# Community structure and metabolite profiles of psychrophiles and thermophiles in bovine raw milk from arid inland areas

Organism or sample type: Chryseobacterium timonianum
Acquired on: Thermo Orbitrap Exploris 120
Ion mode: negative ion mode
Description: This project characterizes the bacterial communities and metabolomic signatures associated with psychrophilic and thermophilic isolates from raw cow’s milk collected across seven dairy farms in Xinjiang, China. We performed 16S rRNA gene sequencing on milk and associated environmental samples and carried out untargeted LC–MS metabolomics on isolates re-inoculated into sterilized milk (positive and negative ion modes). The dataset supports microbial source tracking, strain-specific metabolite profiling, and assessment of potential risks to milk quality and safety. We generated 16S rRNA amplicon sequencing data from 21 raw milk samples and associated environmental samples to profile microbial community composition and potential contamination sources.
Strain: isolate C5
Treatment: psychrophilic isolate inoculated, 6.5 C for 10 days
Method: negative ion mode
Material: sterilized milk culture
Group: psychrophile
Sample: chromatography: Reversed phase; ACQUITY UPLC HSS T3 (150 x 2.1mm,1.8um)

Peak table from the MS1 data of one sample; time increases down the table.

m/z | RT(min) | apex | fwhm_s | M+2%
598.3171 | 6.51 | 1.9e5 | 23 | -
777.1685 | 6.51 | 1.8e5 | 3 | -
775.0504 | 6.51 | 1.4e5 | 3 | -
155.8660 | 6.51 | 9.6e4 | 31 | -
107.3591 | 6.51 | 9.0e4 | 5 | -
925.1150 | 6.51 | 8.3e4 | 3 | -
591.2981 | 6.51 | 6.7e4 | 5 | -
616.1427 | 6.51 | 5.6e4 | 2 | -
141.9241 | 6.51 | 5.4e4 | 8 | -
773.0553 | 6.52 | 1.9e5 | 3 | -
469.3334 | 6.52 | 9.3e4 | 8 | -
603.3710 | 6.52 | 5.8e4 | 3 | -
674.5173 | 6.52 | 5.2e4 | 2 | -
716.5979 | 6.52 | 4.7e4 | 3 | -
453.2286 | 6.52 | 1.5e5 | 3 | -
424.2146 | 6.52 | 7.6e4 | 3 | -
794.5491 | 6.52 | 7.1e4 | 14 | -
272.2317 | 6.52 | 6.5e4 | 3 | -
952.7396 | 6.52 | 6.3e4 | 3 | -
717.1602 | 6.52 | 5.7e4 | 4 | -
464.3131 | 6.53 | 1.0e5 | 17 | -
753.3716 | 6.53 | 6.3e4 | 10 | -
293.2129 | 6.53 | 5.8e4 | 4 | -
693.1351 | 6.53 | 5.8e4 | 3 | -
349.2420 | 6.53 | 5.7e4 | 3 | -
612.1167 | 6.53 | 5.5e4 | 2 | -
537.3484 | 6.53 | 4.4e4 | 3 | -
934.1873 | 6.53 | 1.5e5 | 3 | -
614.1460 | 6.53 | 1.4e5 | 17 | -
463.0962 | 6.53 | 9.1e4 | 4 | -
545.3280 | 6.53 | 6.5e4 | 3 | -
824.5803 | 6.53 | 6.4e4 | 16 | -
639.2846 | 6.53 | 6.3e4 | 3 | -
283.2285 | 6.53 | 6.2e4 | 5 | -
383.0716 | 6.53 | 6.0e4 | 8 | -
553.3083 | 6.53 | 5.9e4 | 4 | -
244.9859 | 6.53 | 5.8e4 | 3 | -
778.3929 | 6.53 | 5.7e4 | 6 | -
989.1274 | 6.53 | 5.5e4 | 1 | -
841.1804 | 6.54 | 1.5e5 | 3 | -
648.0940 | 6.54 | 1.3e5 | 40 | -
101.9122 | 6.54 | 7.6e4 | 2 | -
224.0282 | 6.54 | 6.8e4 | 2 | -
930.7086 | 6.54 | 6.5e4 | 4 | -
533.2291 | 6.54 | 5.7e4 | 5 | -
323.0219 | 6.54 | 5.6e4 | 1 | -
622.1928 | 6.54 | 5.2e4 | 4 | -
588.3292 | 6.54 | 4.8e4 | 2 | -
599.3152 | 6.54 | 8.7e4 | 22 | -
445.0856 | 6.54 | 7.1e4 | 2 | -
817.3982 | 6.55 | 2.0e5 | 3 | -
837.0674 | 6.55 | 1.4e5 | 3 | -
839.0624 | 6.55 | 9.5e4 | 2 | -
861.5518 | 6.55 | 5.7e4 | 3 | -
541.3425 | 6.55 | 1.6e5 | 2 | -
179.0565 | 6.55 | 8.2e4 | 87 | -
886.4188 | 6.55 | 6.9e4 | 2 | -
575.4729 | 6.55 | 5.4e4 | 3 | -
714.6270 | 6.55 | 4.6e4 | 1 | -
905.1930 | 6.56 | 1.4e5 | 3 | -
503.3965 | 6.56 | 8.4e4 | 5 | -
675.4955 | 6.56 | 7.8e4 | 21 | -
691.2739 | 6.56 | 7.5e4 | 2 | -
846.6816 | 6.56 | 7.3e4 | 4 | -
109.0249 | 6.56 | 6.1e4 | 2 | -
590.1244 | 6.56 | 6.0e4 | 6 | -
930.6110 | 6.56 | 5.4e4 | 3 | -
876.5074 | 6.56 | 4.9e4 | 3 | -
209.0674 | 6.56 | 6.1e4 | 5 | -
451.1777 | 6.56 | 2.1e5 | 3 | -
491.2449 | 6.56 | 1.5e5 | 3 | -
585.2602 | 6.56 | 1.4e5 | 2 | -
513.1755 | 6.56 | 1.3e5 | 3 | -
531.4464 | 6.56 | 1.2e5 | 2 | -
307.1230 | 6.56 | 1.2e5 | 5 | -
901.0822 | 6.56 | 1.2e5 | 3 | -
818.4009 | 6.56 | 1.1e5 | 3 | -
903.0760 | 6.56 | 8.5e4 | 1 | -
507.3161 | 6.56 | 7.9e4 | 2 | -
855.5972 | 6.56 | 6.7e4 | 6 | -
801.5507 | 6.56 | 4.5e4 | 1 | -
454.1964 | 6.57 | 1.2e5 | 11 | -
611.3846 | 6.57 | 9.4e4 | 1 | -
705.3923 | 6.57 | 6.9e4 | 1 | -
585.3695 | 6.57 | 6.5e4 | 2 | -
347.0114 | 6.57 | 6.5e4 | 3 | -
938.2225 | 6.57 | 6.5e4 | 3 | -
575.1600 | 6.57 | 9.6e4 | 2 | -
470.1908 | 6.57 | 5.1e4 | 1 | -
287.0930 | 6.58 | 1.9e5 | 2 | -
520.2200 | 6.59 | 1.4e5 | 2 | -
969.2048 | 6.59 | 1.2e5 | 4 | -
965.0884 | 6.59 | 8.0e4 | 1 | -
424.2140 | 6.59 | 7.3e4 | 4 | -
527.3176 | 6.59 | 5.9e4 | 3 | -
762.4050 | 6.59 | 5.7e4 | 7 | -
711.1343 | 6.59 | 5.3e4 | 3 | -
377.2328 | 6.59 | 4.8e4 | 3 | -
589.2837 | 6.59 | 4.7e4 | 4 | -
837.2418 | 6.59 | 4.6e4 | 3 | -
463.3110 | 6.59 | 2.0e5 | 21 | -
588.1271 | 6.59 | 1.2e5 | 14 | -
339.2910 | 6.59 | 9.6e4 | 4 | -
711.0379 | 6.59 | 8.0e4 | 6 | -
356.1871 | 6.59 | 7.5e4 | 1 | -
769.1154 | 6.59 | 5.8e4 | 2 | -
138.8904 | 6.59 | 5.5e4 | 3 | -
389.0772 | 6.60 | 9.6e4 | 1 | -
792.1875 | 6.60 | 9.2e4 | 5 | -
713.4229 | 6.60 | 7.4e4 | 7 | -
821.5665 | 6.60 | 6.4e4 | 2 | -
435.0290 | 6.60 | 1.3e5 | 2 | -
803.6254 | 6.60 | 9.8e4 | 4 | -
372.1586 | 6.60 | 7.0e4 | 11 | -
643.3666 | 6.60 | 6.9e4 | 6 | -
451.2869 | 6.60 | 6.5e4 | 2 | -
539.0761 | 6.60 | 4.9e4 | 2 | -
767.5442 | 6.60 | 4.7e4 | 2 | -
629.3866 | 6.61 | 1.3e5 | 12 | -
502.2092 | 6.61 | 8.1e4 | 10 | -
383.0717 | 6.61 | 5.5e4 | 4 | -
509.1020 | 6.61 | 6.6e4 | 3 | -
571.1132 | 6.61 | 6.0e4 | 3 | -
567.3373 | 6.62 | 1.6e5 | 3 | -
455.3174 | 6.62 | 1.1e5 | 3 | -
744.3946 | 6.62 | 5.2e4 | 4 | -
125.9292 | 6.62 | 4.8e4 | 2 | -
171.1031 | 6.62 | 4.7e4 | 3 | -
447.0845 | 6.63 | 1.7e5 | 52 | -
353.3066 | 6.63 | 7.1e4 | 5 | -
846.6840 | 6.63 | 6.6e4 | 2 | -
714.1316 | 6.63 | 6.1e4 | 3 | -
674.1119 | 6.63 | 9.6e4 | 20 | -
537.3480 | 6.63 | 6.3e4 | 5 | -
611.1625 | 6.63 | 5.7e4 | 3 | -
327.2547 | 6.64 | 1.2e5 | 6 | -
346.2754 | 6.64 | 1.1e5 | 2 | -
621.2736 | 6.64 | 6.9e4 | 5 | -
357.2079 | 6.64 | 6.8e4 | 2 | -
700.1705 | 6.64 | 5.4e4 | 3 | -
421.2030 | 6.64 | 2.4e5 | 3 | -
416.3389 | 6.64 | 1.3e5 | 2 | -
597.1567 | 6.64 | 6.8e4 | 3 | -
406.3081 | 6.64 | 6.4e4 | 6 | -
429.1935 | 6.64 | 6.2e4 | 3 | -
674.3977 | 6.64 | 5.7e4 | 2 | -
692.1386 | 6.65 | 1.6e5 | 16 | -
512.9667 | 6.65 | 7.8e4 | 1 | -
837.0661 | 6.65 | 7.6e4 | 2 | -
715.1298 | 6.65 | 6.5e4 | 5 | -
697.4477 | 6.65 | 8.8e4 | 1 | -
234.1505 | 6.65 | 8.2e4 | 2 | -
762.5321 | 6.65 | 6.9e4 | 8 | -
529.4638 | 6.65 | 5.3e4 | 1 | -
563.2235 | 6.66 | 8.0e4 | 5 | -
374.2918 | 6.66 | 7.3e4 | 1 | -
723.3780 | 6.66 | 1.4e5 | 2 | -
889.1823 | 6.66 | 1.1e5 | 3 | -
132.9005 | 6.67 | 2.4e5 | 39 | -
137.8922 | 6.67 | 2.1e5 | 27 | -
801.5523 | 6.67 | 8.3e4 | 5 | -
921.1878 | 6.67 | 1.7e5 | 5 | -
843.3944 | 6.67 | 1.7e5 | 5 | -
405.1714 | 6.67 | 1.5e5 | 3 | -
920.2121 | 6.67 | 1.5e5 | 4 | -
677.3699 | 6.67 | 1.4e5 | 4 | -
716.1599 | 6.67 | 1.3e5 | 14 | -
565.3218 | 6.67 | 1.1e5 | 2 | -
349.2421 | 6.67 | 6.7e4 | 7 | -
953.1940 | 6.68 | 1.9e5 | 4 | -
497.2923 | 6.68 | 1.3e5 | 4 | -
335.2366 | 6.68 | 1.1e5 | 2 | -
515.3374 | 6.68 | 1.1e5 | 2 | -
282.2526 | 6.68 | 1.0e5 | 31 | -
155.8660 | 6.68 | 8.5e4 | 8 | -
901.0798 | 6.68 | 8.4e4 | 3 | -
693.1351 | 6.68 | 8.3e4 | 6 | -
623.2585 | 6.68 | 6.8e4 | 7 | -
588.3295 | 6.68 | 7.2e4 | 3 | -
323.1543 | 6.68 | 7.0e4 | 14 | -
631.5359 | 6.69 | 2.1e5 | 3 | -
130.0877 | 6.69 | 1.7e5 | 123 | -
658.1916 | 6.69 | 9.1e4 | 6 | -
576.1869 | 6.69 | 7.9e4 | 8 | -
657.1219 | 6.69 | 7.5e4 | 7 | -
733.3635 | 6.69 | 7.2e4 | 6 | -
985.2007 | 6.69 | 1.5e5 | 8 | -
493.3394 | 6.69 | 1.2e5 | 7 | -
905.1928 | 6.69 | 1.0e5 | 4 | -
803.6240 | 6.69 | 9.5e4 | 3 | -
965.0893 | 6.69 | 9.3e4 | 2 | -
622.1924 | 6.69 | 7.0e4 | 6 | -
466.2611 | 6.70 | 1.2e5 | 3 | -
311.2234 | 6.70 | 1.1e5 | 2 | -
485.3283 | 6.70 | 9.4e4 | 2 | -
969.2045 | 6.70 | 8.4e4 | 3 | -
509.1709 | 6.70 | 8.4e4 | 4 | -
647.0933 | 6.70 | 2.4e5 | 43 | -
763.6074 | 6.70 | 8.9e4 | 5 | -
707.1508 | 6.70 | 8.8e4 | 18 | -
150.0095 | 6.70 | 1.4e5 | 2 | -
633.3452 | 6.70 | 1.4e5 | 3 | -
471.3847 | 6.70 | 1.2e5 | 9 | -
485.1982 | 6.71 | 1.3e5 | 3 | -
657.1933 | 6.71 | 1.1e5 | 10 | -
483.3295 | 6.71 | 1.0e5 | 8 | -
615.1456 | 6.71 | 9.2e4 | 3 | -
763.1497 | 6.71 | 8.1e4 | 3 | -
239.0675 | 6.71 | 6.5e4 | 2 | -
653.4226 | 6.71 | 1.9e5 | 1 | -
591.2978 | 6.71 | 1.4e5 | 3 | -
323.1721 | 6.71 | 1.2e5 | 2 | -
821.5654 | 6.71 | 1.1e5 | 9 | -
632.1719 | 6.71 | 1.0e5 | 18 | -
406.3071 | 6.71 | 9.2e4 | 3 | -
795.5534 | 6.71 | 7.3e4 | 2 | -
271.2284 | 6.71 | 6.9e4 | 2 | -
112.9859 | 6.72 | 1.2e5 | 22 | -
508.2828 | 6.72 | 1.2e5 | 3 | -
438.2293 | 6.72 | 1.1e5 | 3 | -
886.6637 | 6.72 | 9.8e4 | 6 | -
643.3689 | 6.72 | 8.7e4 | 3 | -
820.5656 | 6.72 | 8.7e4 | 5 | -
844.3982 | 6.72 | 8.6e4 | 4 | -
531.1193 | 6.72 | 8.6e4 | 9 | -
562.4167 | 6.72 | 2.0e5 | 2 | -
916.6961 | 6.72 | 2.0e5 | 14 | -
604.4271 | 6.72 | 1.5e5 | 1 | -
849.6505 | 6.72 | 1.0e5 | 7 | -
795.5973 | 6.72 | 9.8e4 | 4 | -
776.3649 | 6.72 | 8.1e4 | 2 | -
472.2415 | 6.73 | 2.1e5 | 17 | -
740.5252 | 6.73 | 1.3e5 | 8 | -
727.1705 | 6.73 | 1.1e5 | 3 | -
674.3985 | 6.73 | 8.5e4 | 4 | -
823.5840 | 6.74 | 1.8e5 | 11 | -
849.5990 | 6.74 | 1.5e5 | 12 | -
807.5928 | 6.74 | 1.4e5 | 11 | -
620.4272 | 6.74 | 1.3e5 | 9 | -
921.1890 | 6.74 | 1.3e5 | 2 | -
794.5494 | 6.74 | 1.3e5 | 8 | -
347.0114 | 6.74 | 1.0e5 | 2 | -
772.4564 | 6.74 | 1.0e5 | 2 | -
677.3707 | 6.74 | 9.7e4 | 3 | -
467.4481 | 6.74 | 9.5e4 | 6 | -
381.2077 | 6.74 | 9.3e4 | 2 | -
284.2682 | 6.74 | 8.8e4 | 29 | -
756.5574 | 6.74 | 8.2e4 | 2 | -
515.3387 | 6.74 | 2.1e5 | 3 | -
729.4179 | 6.74 | 2.0e5 | 6 | -
441.1925 | 6.74 | 1.3e5 | 10 | -
922.6946 | 6.74 | 1.2e5 | 8 | -
520.1783 | 6.74 | 1.2e5 | 11 | -
848.6526 | 6.74 | 1.2e5 | 7 | -
887.5638 | 6.74 | 1.1e5 | 2 | -
549.2905 | 6.74 | 1.0e5 | 2 | -
282.2525 | 6.74 | 9.3e4 | 3 | -
768.5537 | 6.74 | 9.2e4 | 3 | -
256.2369 | 6.75 | 1.2e5 | 27 | -
544.2810 | 6.75 | 9.7e4 | 10 | -
482.3340 | 6.75 | 9.2e4 | 2 | -
374.2918 | 6.75 | 2.4e5 | 3 | -
499.3444 | 6.75 | 1.8e5 | 2 | -
985.7030 | 6.75 | 1.4e5 | 2 | -
932.7047 | 6.75 | 1.3e5 | 6 | -
921.6919 | 6.75 | 1.3e5 | 6 | -
833.6654 | 6.75 | 1.2e5 | 9 | -
745.6406 | 6.75 | 8.4e4 | 5 | -
847.6501 | 6.76 | 2.1e5 | 13 | -
756.5941 | 6.76 | 1.1e5 | 4 | -
986.7609 | 6.76 | 7.8e4 | 2 | -
589.3436 | 6.76 | 2.4e5 | 2 | -
609.3092 | 6.76 | 1.3e5 | 8 | -
762.5361 | 6.76 | 1.2e5 | 5 | -
603.4077 | 6.76 | 1.1e5 | 2 | -
861.6452 | 6.76 | 1.1e5 | 5 | -
906.5444 | 6.76 | 1.0e5 | 2 | -
533.3163 | 6.76 | 1.0e5 | 3 | -
738.5091 | 6.77 | 2.3e5 | 18 | -
313.2756 | 6.77 | 1.6e5 | 14 | -
860.6926 | 6.77 | 1.5e5 | 13 | -
835.3326 | 6.77 | 9.4e4 | 2 | -
499.0731 | 6.77 | 9.1e4 | 2 | -
682.5134 | 6.77 | 9.0e4 | 2 | -
700.4159 | 6.77 | 1.5e5 | 15 | -
827.5662 | 6.77 | 1.4e5 | 11 | -
649.3158 | 6.77 | 1.3e5 | 11 | -
773.4076 | 6.77 | 1.1e5 | 11 | -
791.1825 | 6.77 | 1.1e5 | 2 | -
405.0901 | 6.77 | 9.9e4 | 10 | -
743.5485 | 6.78 | 2.4e5 | 21 | -
462.2330 | 6.78 | 1.8e5 | 2 | -
591.4651 | 6.78 | 1.5e5 | 9 | -
449.1359 | 6.78 | 1.2e5 | 2 | -
514.3268 | 6.78 | 1.2e5 | 1 | -
684.6166 | 6.78 | 1.0e5 | 7 | -
421.2030 | 6.78 | 1.2e5 | 1 | -
813.3394 | 6.78 | 9.8e4 | 12 | -
419.0518 | 6.78 | 9.6e4 | 3 | -
755.5581 | 6.79 | 2.2e5 | 13 | -
717.5291 | 6.79 | 2.1e5 | 17 | -
778.5635 | 6.79 | 2.0e5 | 13 | -
589.1237 | 6.79 | 1.5e5 | 28 | -
397.3695 | 6.79 | 1.2e5 | 7 | -
914.7216 | 6.79 | 1.0e5 | 3 | -
527.3179 | 6.79 | 9.6e4 | 4 | -
375.2581 | 6.79 | 2.4e5 | 40 | -
706.4588 | 6.79 | 1.6e5 | 2 | -
824.5805 | 6.79 | 1.6e5 | 12 | -
411.3852 | 6.79 | 1.2e5 | 8 | -
795.5964 | 6.79 | 1.2e5 | 3 | -
591.3702 | 6.80 | 1.4e5 | 3 | -
112.9860 | 6.80 | 1.4e5 | 3 | -
733.5045 | 6.80 | 1.1e5 | 4 | -
641.2006 | 6.80 | 1.0e5 | 5 | -
877.5092 | 6.80 | 8.2e4 | 2 | -
828.5751 | 6.80 | 1.9e5 | 26 | -
545.3289 | 6.80 | 1.9e5 | 17 | -
767.5449 | 6.80 | 1.6e5 | 8 | -
688.4947 | 6.80 | 1.5e5 | 19 | -
812.3418 | 6.80 | 1.0e5 | 2 | -
516.2202 | 6.80 | 1.0e5 | 3 | -
674.3995 | 6.80 | 1.0e5 | 1 | -
719.4895 | 6.80 | 9.9e4 | 3 | -
854.5934 | 6.81 | 2.1e5 | 15 | -
467.2085 | 6.81 | 2.0e5 | 2 | -
595.3885 | 6.81 | 1.4e5 | 5 | -
691.4581 | 6.81 | 1.4e5 | 5 | -
735.4808 | 6.81 | 1.3e5 | 4 | -
501.3601 | 6.81 | 1.2e5 | 2 | -
690.5840 | 6.81 | 9.7e4 | 1 | -
377.2329 | 6.81 | 1.1e5 | 5 | -
422.2344 | 6.82 | 2.4e5 | 4 | -
618.4427 | 6.82 | 2.2e5 | 2 | -
794.5495 | 6.82 | 1.5e5 | 2 | -
225.1865 | 6.82 | 1.3e5 | 2 | -
331.2683 | 6.82 | 2.3e5 | 31 | -
629.5203 | 6.82 | 2.2e5 | 3 | -
277.1667 | 6.82 | 1.6e5 | 2 | -
453.2291 | 6.82 | 1.4e5 | 1 | -
848.6529 | 6.82 | 1.4e5 | 3 | -
728.6392 | 6.82 | 1.3e5 | 4 | -
576.1870 | 6.82 | 1.3e5 | 7 | -
598.3173 | 6.82 | 1.1e5 | 3 | -
630.3903 | 6.83 | 1.9e5 | 2 | -
395.2290 | 6.83 | 1.8e5 | 4 | -
582.3812 | 6.83 | 1.7e5 | 15 | -
627.3705 | 6.83 | 1.5e5 | 17 | -
391.2528 | 6.83 | 1.3e5 | 30 | -
814.4337 | 6.83 | 1.1e5 | 4 | -
337.1438 | 6.83 | 2.3e5 | 2 | -
580.3659 | 6.83 | 2.0e5 | 9 | -
891.1749 | 6.83 | 1.7e5 | 5 | -
621.3809 | 6.83 | 1.7e5 | 2 | -
730.5780 | 6.83 | 1.6e5 | 15 | -
608.2968 | 6.83 | 1.5e5 | 4 | -
701.2357 | 6.83 | 1.5e5 | 4 | -
586.4163 | 6.83 | 1.5e5 | 2 | -
634.4744 | 6.83 | 1.5e5 | 2 | -
659.3619 | 6.83 | 1.3e5 | 8 | -
865.5908 | 6.83 | 1.3e5 | 3 | -
726.1573 | 6.83 | 1.2e5 | 4 | -
763.1482 | 6.83 | 1.2e5 | 3 | -
397.3695 | 6.83 | 1.2e5 | 2 | -
377.3141 | 6.83 | 1.0e5 | 2 | -
539.0765 | 6.83 | 9.5e4 | 4 | -
860.6416 | 6.84 | 2.3e5 | 29 | -
611.1164 | 6.84 | 2.1e5 | 26 | -
698.4853 | 6.84 | 1.9e5 | 14 | -
740.4831 | 6.84 | 1.8e5 | 6 | -
535.2718 | 6.84 | 1.7e5 | 6 | -
533.2290 | 6.84 | 1.5e5 | 12 | -
420.2192 | 6.84 | 1.3e5 | 3 | -
749.5890 | 6.84 | 1.2e5 | 2 | -
756.5951 | 6.84 | 1.1e5 | 4 | -
213.0959 | 6.84 | 9.4e4 | 1 | -
716.1605 | 6.84 | 8.7e4 | 2 | -
355.3224 | 6.84 | 2.4e5 | 36 | -
541.1548 | 6.84 | 1.7e5 | 2 | -
735.9823 | 6.84 | 1.6e5 | 5 | -
959.7442 | 6.84 | 1.5e5 | 2 | -
713.4871 | 6.84 | 1.4e5 | 2 | -
599.2225 | 6.84 | 1.4e5 | 3 | -
482.3348 | 6.84 | 1.2e5 | 6 | -
284.2683 | 6.84 | 1.1e5 | 5 | -
648.0945 | 6.84 | 1.1e5 | 3 | -
529.4279 | 6.84 | 1.1e5 | 2 | -
441.2298 | 6.85 | 2.1e5 | 2 | -
725.4983 | 6.85 | 2.0e5 | 8 | -
674.5164 | 6.85 | 1.8e5 | 20 | -
830.4190 | 6.85 | 1.6e5 | 2 | -
874.6664 | 6.85 | 1.6e5 | 13 | -
499.3444 | 6.85 | 1.5e5 | 1 | -
524.3345 | 6.85 | 1.5e5 | 10 | -
116.9342 | 6.85 | 1.4e5 | 9 | -
856.6078 | 6.85 | 1.4e5 | 13 | -
256.2370 | 6.85 | 1.2e5 | 6 | -
687.2568 | 6.86 | 2.4e5 | 6 | -
549.8595 | 6.86 | 2.4e5 | 7 | -
421.2032 | 6.86 | 2.1e5 | 2 | -
